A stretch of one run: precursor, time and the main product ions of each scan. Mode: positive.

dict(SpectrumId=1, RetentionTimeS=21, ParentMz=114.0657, peakList=[(72.047, 26), (86.068, 100)])

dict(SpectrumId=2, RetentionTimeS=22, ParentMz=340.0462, peakList=[(150.973, 4), (152.067, 4), (162.111, 100), (162.891, 6), (176.009, 18), (176.063, 8), (198.100, 3), (242.075, 4), (256.014, 2), (287.047, 6), (330.783, 3), (331.042, 12), (331.162, 3), (331.209, 7)])

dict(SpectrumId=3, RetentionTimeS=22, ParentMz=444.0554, peakList=[(114.892, 12), (156.038, 18), (162.050, 6), (162.111, 100), (165.074, 7), (166.084, 7), (166.945, 6), (167.084, 17), (176.011, 27), (176.065, 15), (191.008, 8), (249.067, 11), (278.898, 14), (340.107, 8)])

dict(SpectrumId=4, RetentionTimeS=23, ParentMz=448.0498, peakList=[(156.038, 9), (162.112, 100), (165.073, 9), (176.006, 40), (176.070, 22), (214.838, 13), (242.008, 11), (242.076, 14), (249.057, 8), (284.964, 12), (331.052, 22), (338.098, 16), (345.975, 30), (443.903, 45)])

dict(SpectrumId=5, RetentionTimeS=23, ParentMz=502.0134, peakList=[(112.893, 12), (136.944, 11), (138.940, 9), (162.111, 100), (165.074, 7), (165.965, 21), (167.087, 8), (176.006, 17), (176.065, 22), (194.000, 10), (218.945, 11), (242.003, 21), (278.897, 12), (303.945, 10)])

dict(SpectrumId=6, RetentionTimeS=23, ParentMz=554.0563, peakList=[(112.895, 20), (114.890, 19), (136.939, 53), (138.935, 22), (162.113, 100), (165.967, 30), (166.951, 28), (176.009, 17), (176.065, 26), (292.871, 33), (419.868, 19), (443.904, 63), (501.848, 34), (502.097, 21)])

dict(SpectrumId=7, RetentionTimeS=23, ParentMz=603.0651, peakList=[(136.938, 100), (162.111, 47), (176.009, 30), (193.999, 19), (218.942, 34), (234.918, 47), (294.875, 32), (296.868, 29), (308.846, 52), (316.917, 20), (406.828, 35), (443.912, 37), (504.802, 28), (554.276, 26)])

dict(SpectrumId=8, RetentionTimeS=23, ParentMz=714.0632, peakList=[(136.939, 79), (162.111, 40), (218.941, 44), (234.916, 79), (276.902, 41), (292.875, 75), (294.874, 34), (308.847, 100), (316.919, 76), (332.896, 46), (406.829, 35), (414.896, 50), (443.906, 42), (504.802, 45)])

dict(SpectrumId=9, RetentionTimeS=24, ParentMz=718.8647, peakList=[(136.940, 20), (218.942, 59), (234.916, 52), (292.875, 15), (300.945, 27), (316.919, 100), (332.893, 22), (398.923, 24), (414.895, 19), (480.925, 16), (496.897, 72), (578.902, 18), (594.874, 61), (718.867, 21)])

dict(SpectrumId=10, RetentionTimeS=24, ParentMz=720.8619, peakList=[(218.942, 45), (234.914, 45), (276.899, 26), (292.873, 43), (300.945, 43), (316.919, 100), (398.922, 34), (414.896, 26), (480.923, 29), (496.897, 83), (538.881, 27), (594.874, 78), (718.865, 32), (720.855, 29)])

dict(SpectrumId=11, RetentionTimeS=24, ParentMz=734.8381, peakList=[(292.874, 100), (300.945, 38), (316.919, 96), (456.882, 42), (472.853, 35), (480.925, 33), (496.899, 78), (538.889, 37), (554.857, 70), (578.904, 47), (594.876, 71), (636.857, 32), (718.858, 34), (734.835, 81)])

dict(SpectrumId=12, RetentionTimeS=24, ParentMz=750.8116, peakList=[(234.917, 19), (292.875, 100), (300.946, 20), (316.920, 47), (456.880, 30), (472.855, 46), (480.925, 19), (496.899, 31), (554.857, 49), (570.830, 38), (594.873, 32), (652.834, 26), (734.835, 37), (750.813, 47)])

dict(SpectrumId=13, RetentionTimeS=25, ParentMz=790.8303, peakList=[(234.916, 40), (292.874, 57), (316.919, 100), (332.893, 52), (414.894, 52), (472.854, 29), (496.898, 59), (512.872, 65), (554.859, 31), (594.874, 94), (610.851, 69), (692.847, 40), (750.809, 41), (790.827, 95)])

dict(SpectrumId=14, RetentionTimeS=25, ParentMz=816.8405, peakList=[(218.942, 24), (234.917, 44), (292.875, 28), (316.919, 100), (332.894, 50), (414.897, 43), (496.899, 59), (512.872, 55), (554.857, 20), (594.875, 71), (610.850, 44), (692.849, 26), (790.825, 73), (816.834, 26)])

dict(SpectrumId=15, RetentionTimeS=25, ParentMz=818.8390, peakList=[(234.917, 37), (292.875, 50), (316.919, 100), (332.894, 46), (414.896, 38), (496.896, 62), (512.875, 50), (554.860, 33), (594.878, 82), (610.853, 59), (718.862, 33), (790.829, 76), (816.839, 53), (818.841, 40)])

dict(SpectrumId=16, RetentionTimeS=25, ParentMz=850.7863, peakList=[(292.874, 53), (294.871, 57), (316.918, 88), (332.893, 52), (414.898, 49), (496.901, 63), (512.872, 45), (594.872, 100), (610.853, 72), (752.812, 49), (790.830, 86), (816.840, 58), (818.843, 62), (850.780, 87)])

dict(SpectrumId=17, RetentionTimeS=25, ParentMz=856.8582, peakList=[(300.946, 24), (316.919, 70), (332.894, 18), (398.922, 20), (480.927, 41), (496.899, 50), (562.930, 18), (578.902, 65), (594.874, 37), (660.903, 22), (676.880, 33), (758.881, 44), (850.791, 30), (856.858, 100)])

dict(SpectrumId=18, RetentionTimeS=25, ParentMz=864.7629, peakList=[(218.942, 20), (300.945, 31), (316.919, 87), (332.892, 25), (398.921, 31), (480.924, 58), (496.900, 47), (562.924, 20), (578.901, 68), (594.871, 36), (660.906, 24), (676.878, 35), (758.880, 41), (856.857, 100)])

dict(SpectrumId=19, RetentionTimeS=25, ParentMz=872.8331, peakList=[(316.920, 51), (414.897, 18), (480.921, 21), (496.899, 47), (512.870, 22), (578.904, 56), (594.875, 58), (676.877, 35), (692.851, 19), (758.879, 21), (774.855, 35), (856.858, 56), (864.760, 21), (872.831, 100)])

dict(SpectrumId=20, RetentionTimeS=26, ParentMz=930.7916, peakList=[(316.920, 69), (332.894, 30), (414.899, 29), (480.923, 26), (496.898, 68), (512.871, 25), (578.900, 50), (594.875, 69), (676.877, 39), (692.849, 25), (774.860, 42), (856.864, 44), (872.829, 100), (930.792, 28)])

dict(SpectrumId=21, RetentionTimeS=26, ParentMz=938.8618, peakList=[(316.920, 65), (332.894, 31), (480.926, 48), (496.898, 59), (578.902, 63), (594.876, 71), (660.909, 28), (676.877, 41), (758.882, 35), (774.859, 42), (856.861, 39), (872.830, 93), (930.792, 36), (938.862, 100)])

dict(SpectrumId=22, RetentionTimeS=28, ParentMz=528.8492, peakList=[(136.939, 59), (176.874, 58), (218.942, 77), (234.916, 80), (236.914, 34), (300.946, 100), (316.920, 82), (318.917, 69), (332.893, 46), (382.948, 31), (465.185, 38), (480.927, 30), (498.901, 27), (528.845, 29)])

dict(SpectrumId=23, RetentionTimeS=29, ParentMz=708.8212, peakList=[(218.941, 49), (234.916, 60), (300.944, 45), (316.922, 100), (332.894, 47), (398.924, 24), (414.903, 61), (425.137, 51), (453.167, 46), (464.947, 31), (480.924, 58), (512.871, 25), (562.926, 30), (660.897, 59)])

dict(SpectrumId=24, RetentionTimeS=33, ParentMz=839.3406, peakList=[(425.134, 40), (453.165, 100), (839.336, 17)])

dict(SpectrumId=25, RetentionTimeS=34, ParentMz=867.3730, peakList=[(451.721, 3), (453.164, 100), (454.056, 5), (454.243, 5), (454.379, 4), (454.409, 4), (454.555, 15), (454.720, 7), (454.879, 4), (455.056, 4), (867.365, 36)])

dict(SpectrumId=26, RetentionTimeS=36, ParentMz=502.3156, peakList=[(88.075, 2), (88.113, 100), (175.131, 1), (233.174, 2), (281.138, 3), (397.197, 1), (415.211, 28), (437.194, 12), (460.266, 42), (465.350, 1), (473.262, 41), (483.351, 9), (500.380, 12), (502.314, 99)])

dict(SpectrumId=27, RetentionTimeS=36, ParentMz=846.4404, peakList=[(119.085, 14), (135.080, 5), (281.138, 13), (295.117, 3), (397.199, 3), (413.886, 2), (415.209, 100), (416.242, 2), (430.857, 1), (432.235, 60), (502.314, 2), (521.307, 1), (846.438, 43)])

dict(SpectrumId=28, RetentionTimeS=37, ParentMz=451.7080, peakList=[(119.086, 5), (120.089, 6), (121.093, 2), (135.079, 10), (136.084, 6), (137.087, 3), (281.136, 2), (282.140, 3), (283.141, 5), (397.200, 2), (399.207, 3), (416.208, 3), (417.216, 100), (434.240, 13)])

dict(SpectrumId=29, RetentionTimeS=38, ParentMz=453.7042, peakList=[(282.142, 4), (283.141, 4), (399.207, 2), (416.213, 3), (417.216, 100), (434.241, 14), (451.721, 2)])

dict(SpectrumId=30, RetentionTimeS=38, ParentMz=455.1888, peakList=[(417.215, 15), (434.240, 2), (453.165, 100)])

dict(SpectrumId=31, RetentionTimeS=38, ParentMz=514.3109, peakList=[(100.111, 1), (417.216, 3), (453.166, 22), (454.167, 19), (455.166, 100), (514.310, 4)])

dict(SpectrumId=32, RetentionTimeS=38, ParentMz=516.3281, peakList=[(101.108, 1), (102.128, 20), (417.212, 2), (434.239, 1), (453.165, 19), (454.169, 20), (455.165, 100), (514.175, 2), (514.315, 7), (516.329, 14)])

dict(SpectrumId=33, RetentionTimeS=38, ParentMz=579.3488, peakList=[(143.117, 3), (175.131, 6), (233.171, 4), (291.216, 3), (417.213, 4), (453.164, 18), (454.167, 18), (455.167, 100), (498.198, 2), (514.317, 11), (516.329, 22), (541.392, 20), (558.416, 52), (579.347, 79)])

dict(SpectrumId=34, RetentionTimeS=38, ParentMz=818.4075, peakList=[(119.085, 13), (387.178, 10), (404.203, 7), (415.208, 63), (432.235, 32), (453.165, 17), (454.166, 13), (455.166, 77), (514.316, 6), (516.327, 19), (541.394, 13), (558.419, 34), (579.347, 100), (818.409, 10)])

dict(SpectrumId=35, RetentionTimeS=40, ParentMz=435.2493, peakList=[(119.085, 35), (120.088, 35), (121.092, 11), (122.094, 2), (135.079, 16), (136.083, 16), (137.086, 7), (138.089, 2), (282.140, 2), (283.143, 5), (284.146, 6), (417.215, 4), (418.219, 100), (435.245, 13)])

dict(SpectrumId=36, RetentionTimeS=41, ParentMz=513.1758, peakList=[(99.091, 3), (161.011, 3), (251.057, 3), (277.073, 3), (283.141, 4), (284.148, 4), (379.107, 5), (417.216, 4), (418.218, 100), (435.167, 3), (435.246, 15), (453.161, 11), (471.165, 12), (513.177, 95)])

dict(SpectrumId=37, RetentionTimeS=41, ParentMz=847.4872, peakList=[(119.085, 13), (120.088, 4), (135.080, 4), (281.138, 8), (282.141, 3), (295.116, 2), (397.199, 1), (398.203, 1), (415.210, 99), (416.214, 100), (432.236, 46), (433.241, 47)])

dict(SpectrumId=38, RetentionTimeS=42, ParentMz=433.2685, peakList=[(69.035, 2), (107.086, 4), (119.085, 63), (120.089, 43), (129.054, 3), (135.080, 32), (136.084, 17), (147.064, 3), (281.137, 8), (282.141, 13), (296.120, 2), (398.201, 3), (415.209, 3), (416.213, 100)])

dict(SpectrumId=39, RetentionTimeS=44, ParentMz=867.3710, peakList=[(451.721, 4), (453.164, 100), (454.056, 6), (454.243, 7), (454.379, 5), (454.409, 4), (454.555, 17), (454.720, 7), (454.879, 5), (455.056, 4), (674.502, 2), (867.366, 39)])

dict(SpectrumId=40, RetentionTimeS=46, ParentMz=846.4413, peakList=[(119.086, 12), (135.080, 4), (281.138, 10), (295.117, 2), (397.199, 2), (413.886, 2), (415.209, 100), (432.236, 45), (460.267, 1), (502.314, 2), (846.440, 26)])

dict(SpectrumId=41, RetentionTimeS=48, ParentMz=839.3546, peakList=[(421.219, 31), (425.147, 32), (437.192, 3), (439.229, 3), (453.166, 100), (481.277, 2), (835.421, 19), (839.351, 18)])

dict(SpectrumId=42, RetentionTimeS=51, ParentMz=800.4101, peakList=[(119.085, 9), (135.079, 2), (281.137, 6), (313.119, 9), (369.180, 47), (386.207, 27), (397.200, 1), (415.210, 100), (429.238, 2), (432.236, 29), (453.156, 6), (471.168, 3), (513.177, 22), (800.408, 19)])

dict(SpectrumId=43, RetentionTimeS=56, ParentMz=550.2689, peakList=[(260.991, 5), (321.049, 1), (337.023, 13), (393.085, 43), (449.147, 100), (453.141, 4), (466.174, 2), (494.204, 9), (505.219, 1), (509.206, 5), (522.237, 10), (550.267, 40)])

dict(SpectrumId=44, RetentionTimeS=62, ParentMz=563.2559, peakList=[(59.062, 16), (437.196, 1), (459.175, 2), (503.304, 2), (518.253, 1), (521.315, 2), (527.298, 1), (563.264, 100)])

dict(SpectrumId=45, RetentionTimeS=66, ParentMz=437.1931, peakList=[(135.078, 6), (230.247, 30), (263.141, 2), (264.131, 6), (281.128, 3), (299.251, 3), (321.239, 29), (398.206, 13), (415.208, 22), (415.236, 8), (415.279, 7), (418.212, 3), (435.154, 36), (437.191, 100)])

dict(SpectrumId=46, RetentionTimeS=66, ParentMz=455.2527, peakList=[(59.063, 29), (135.081, 4), (230.247, 16), (263.126, 39), (264.129, 7), (321.240, 12), (397.197, 44), (398.200, 8), (415.210, 20), (415.239, 10), (435.151, 30), (437.192, 100), (442.250, 10), (442.268, 9)])

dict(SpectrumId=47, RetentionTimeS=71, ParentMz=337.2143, peakList=[(59.062, 45), (149.022, 100), (167.031, 9), (191.069, 13), (191.083, 5), (195.017, 4), (205.085, 8), (209.081, 10), (223.095, 7), (256.264, 13), (279.095, 22), (279.156, 25), (300.255, 5), (318.300, 49)])

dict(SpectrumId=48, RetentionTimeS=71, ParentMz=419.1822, peakList=[(149.022, 35), (191.068, 8), (209.082, 13), (237.069, 10), (256.262, 9), (279.092, 6), (279.159, 28), (318.300, 33), (324.211, 6), (324.230, 7), (337.205, 10), (366.253, 9), (366.298, 16), (419.182, 100)])

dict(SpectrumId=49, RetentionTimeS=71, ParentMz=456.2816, peakList=[(59.063, 39), (60.083, 4), (88.112, 5), (149.023, 31), (191.070, 10), (209.083, 19), (237.072, 4), (256.258, 9), (279.090, 11), (279.155, 16), (318.299, 29), (324.216, 5), (337.179, 6), (419.179, 100)])

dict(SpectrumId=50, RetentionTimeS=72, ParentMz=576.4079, peakList=[(125.000, 1), (133.086, 1), (184.072, 63), (419.179, 1), (447.256, 1), (502.325, 2), (520.337, 33), (526.325, 3), (544.336, 100), (544.396, 1), (559.380, 3), (576.409, 12)])

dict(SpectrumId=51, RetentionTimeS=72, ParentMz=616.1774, peakList=[(184.072, 27), (339.284, 2), (419.174, 2), (502.325, 2), (520.337, 33), (520.371, 2), (526.325, 5), (544.337, 100), (544.411, 2), (557.155, 4), (559.386, 6), (576.357, 2), (576.406, 23), (616.173, 46)])

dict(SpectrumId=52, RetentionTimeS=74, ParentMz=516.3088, peakList=[(119.085, 10), (133.065, 39), (207.100, 18), (231.102, 19), (249.112, 43), (263.126, 22), (397.200, 100), (399.246, 11), (423.336, 10), (457.232, 21), (471.331, 11), (488.297, 27), (488.361, 15), (516.305, 54)])

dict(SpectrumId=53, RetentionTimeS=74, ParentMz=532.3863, peakList=[(133.065, 12), (207.101, 18), (231.100, 14), (249.112, 31), (263.129, 17), (383.327, 12), (397.199, 100), (399.240, 11), (415.209, 20), (423.327, 10), (457.229, 33), (488.299, 20), (488.353, 20), (516.307, 84)])

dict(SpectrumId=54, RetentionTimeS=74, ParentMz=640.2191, peakList=[(184.073, 29), (249.112, 2), (263.128, 1), (397.200, 7), (457.231, 4), (473.212, 1), (488.301, 2), (488.349, 1), (516.304, 8), (532.278, 3), (532.390, 6), (550.330, 8), (568.337, 100), (640.220, 11)])

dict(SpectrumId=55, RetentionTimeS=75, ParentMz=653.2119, peakList=[(59.062, 6), (184.072, 15), (249.112, 1), (263.131, 1), (397.199, 7), (457.228, 2), (516.306, 9), (532.280, 4), (532.394, 9), (550.324, 8), (568.338, 100), (640.216, 24), (640.356, 2), (653.212, 14)])

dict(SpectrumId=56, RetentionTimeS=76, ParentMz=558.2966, peakList=[(104.107, 1), (146.980, 2), (162.954, 2), (337.273, 7), (359.255, 1), (371.228, 2), (483.246, 39), (499.219, 13), (525.178, 3), (542.319, 100), (542.425, 3), (558.293, 72)])

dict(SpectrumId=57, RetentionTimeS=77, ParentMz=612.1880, peakList=[(146.981, 1), (279.114, 1), (383.255, 1), (499.222, 4), (507.245, 50), (539.098, 1), (542.316, 3), (558.292, 16), (566.319, 100), (595.156, 7), (612.185, 4)])

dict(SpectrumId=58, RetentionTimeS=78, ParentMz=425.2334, peakList=[(133.064, 36), (135.078, 6), (141.091, 6), (145.100, 2), (147.117, 3), (159.019, 36), (159.036, 7), (215.081, 2), (219.078, 2), (275.140, 15), (319.055, 4), (371.199, 100), (371.267, 2)])

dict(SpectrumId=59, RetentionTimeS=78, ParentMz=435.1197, peakList=[(133.063, 46), (147.115, 8), (147.128, 6), (159.019, 40), (191.116, 59), (206.141, 27), (215.080, 28), (291.155, 23), (371.197, 100), (371.265, 13), (393.103, 20), (425.327, 10), (425.346, 14), (425.370, 21)])

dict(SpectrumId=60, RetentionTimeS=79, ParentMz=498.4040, peakList=[(133.085, 3), (184.072, 45), (327.199, 4), (337.272, 11), (371.202, 5), (435.117, 7), (464.311, 4), (465.225, 7), (476.316, 7), (478.290, 12), (482.201, 3), (482.321, 33), (494.323, 100), (498.398, 12)])

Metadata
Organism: Homo sapiens
Material: plasma
Study: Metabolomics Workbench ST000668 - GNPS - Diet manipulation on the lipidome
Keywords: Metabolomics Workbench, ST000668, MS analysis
